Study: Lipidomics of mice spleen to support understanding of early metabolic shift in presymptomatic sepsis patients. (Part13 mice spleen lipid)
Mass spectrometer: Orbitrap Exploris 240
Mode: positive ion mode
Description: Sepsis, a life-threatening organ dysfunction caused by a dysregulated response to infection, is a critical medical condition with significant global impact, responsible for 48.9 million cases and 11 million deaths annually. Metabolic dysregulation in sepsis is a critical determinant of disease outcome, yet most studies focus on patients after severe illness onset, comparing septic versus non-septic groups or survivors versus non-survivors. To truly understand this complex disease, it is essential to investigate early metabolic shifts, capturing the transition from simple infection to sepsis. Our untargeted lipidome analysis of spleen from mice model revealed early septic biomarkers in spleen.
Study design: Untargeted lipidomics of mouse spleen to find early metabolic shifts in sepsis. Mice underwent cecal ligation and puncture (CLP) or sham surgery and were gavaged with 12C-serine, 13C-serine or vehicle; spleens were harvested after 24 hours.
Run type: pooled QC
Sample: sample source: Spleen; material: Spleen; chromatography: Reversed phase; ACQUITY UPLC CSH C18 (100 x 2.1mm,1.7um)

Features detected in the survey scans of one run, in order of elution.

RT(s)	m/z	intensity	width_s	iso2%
459	580.107	5.9e5	8	-
459	728.229	4.7e5	8	-
459	769.557	4.7e5	7	-
459	711.204	1.9e6	6	36
459	686.182	1.8e6	7	45
459	842.522	1.6e6	7	-
459	725.166	1.5e6	7	47
459	822.278	1.4e6	8	-
459	581.103	5.3e5	6	-
459	475.003	4.7e5	7	-
460	781.187	7.2e6	8	58
460	790.248	1.4e6	8	-
460	791.249	1.3e6	7	37
460	563.075	5.5e5	6	-
461	863.286	1.8e6	10	-
461	864.286	1.6e6	10	-
461	832.295	1.8e6	8	62
461	668.176	9.4e5	8	-
462	667.177	1.3e6	8	-
462	690.507	7.4e5	9	-
464	984.236	6.7e5	16	-
466	878.284	1.3e6	7	-
466	879.286	1.2e6	9	-
466	1074.286	9.6e5	9	-
466	1003.265	6.0e5	10	-
468	906.313	1.2e6	9	-
468	688.217	1.9e6	12	-
468	1076.285	1.0e6	9	39
468	727.245	5.7e5	8	-
469	742.283	2.2e6	8	-
469	721.163	1.4e6	7	60
469	701.315	1.3e6	7	-
469	702.297	9.9e5	7	-
469	717.590	9.2e5	10	21
470	714.251	1.0e6	8	51
470	701.173	8.8e5	7	-
470	447.117	5.1e5	9	-
471	788.544	6.0e6	8	-
471	908.293	5.6e6	8	69
471	894.277	3.1e6	8	-
471	593.158	2.8e6	8	-
471	873.159	1.7e6	8	84
471	594.158	1.7e6	7	-
471	968.258	1.5e6	7	-
471	595.158	1.1e6	7	-
471	954.244	7.7e5	7	-
471	733.261	6.2e5	7	-
472	969.259	1.8e6	7	46
472	940.228	1.8e6	7	74
472	857.185	1.5e6	8	-
472	818.195	1.1e6	5	28
472	822.541	7.2e5	8	-
472	865.231	5.5e5	8	48
472	912.197	3.4e6	7	72
472	858.186	1.4e6	7	-
472	820.586	9.9e5	6	22
472	816.551	8.0e5	7	-
472	934.127	5.4e5	7	-
472	810.525	4.9e5	9	-
472	856.584	4.7e5	7	-
473	806.568	3.2e6	7	-
473	859.184	1.3e6	7	28
473	762.504	1.2e6	8	-
473	817.191	1.2e6	7	-
476	1118.279	5.8e5	3	-
476	893.304	5.7e5	21	-
477	1046.202	7.6e5	4	-
478	794.599	8.3e5	3	-
479	1164.136	2.5e6	7	-
480	928.170	2.4e6	4	-
480	344.977	1.5e6	5	-
480	793.593	4.0e6	8	-
480	909.248	3.7e6	7	-
480	1165.137	3.6e6	7	61
480	1220.199	3.0e6	7	-
480	360.029	2.8e6	11	-
480	372.102	2.7e6	7	-
480	269.978	2.3e6	10	-
481	429.089	7.1e6	8	-
481	911.248	2.7e6	6	-
481	266.999	2.2e6	8	-
481	816.214	6.5e6	12	-
481	231.314	2.0e6	11	-
481	297.083	1.9e6	12	-
481	227.022	1.7e6	10	-
481	231.814	1.6e6	7	-
482	965.298	7.0e6	10	-
482	225.043	5.8e6	8	-
482	986.329	4.1e6	9	-
482	231.321	3.3e6	10	-
482	975.281	3.0e6	8	81
482	818.211	2.9e6	8	-
482	281.051	2.5e6	8	-
482	415.037	2.2e6	11	-
482	981.267	1.6e6	8	-
483	950.284	6.6e6	3	-
483	938.286	6.3e6	5	60
483	445.120	5.3e6	8	-
483	792.592	5.3e6	12	-
483	878.283	4.0e6	8	57
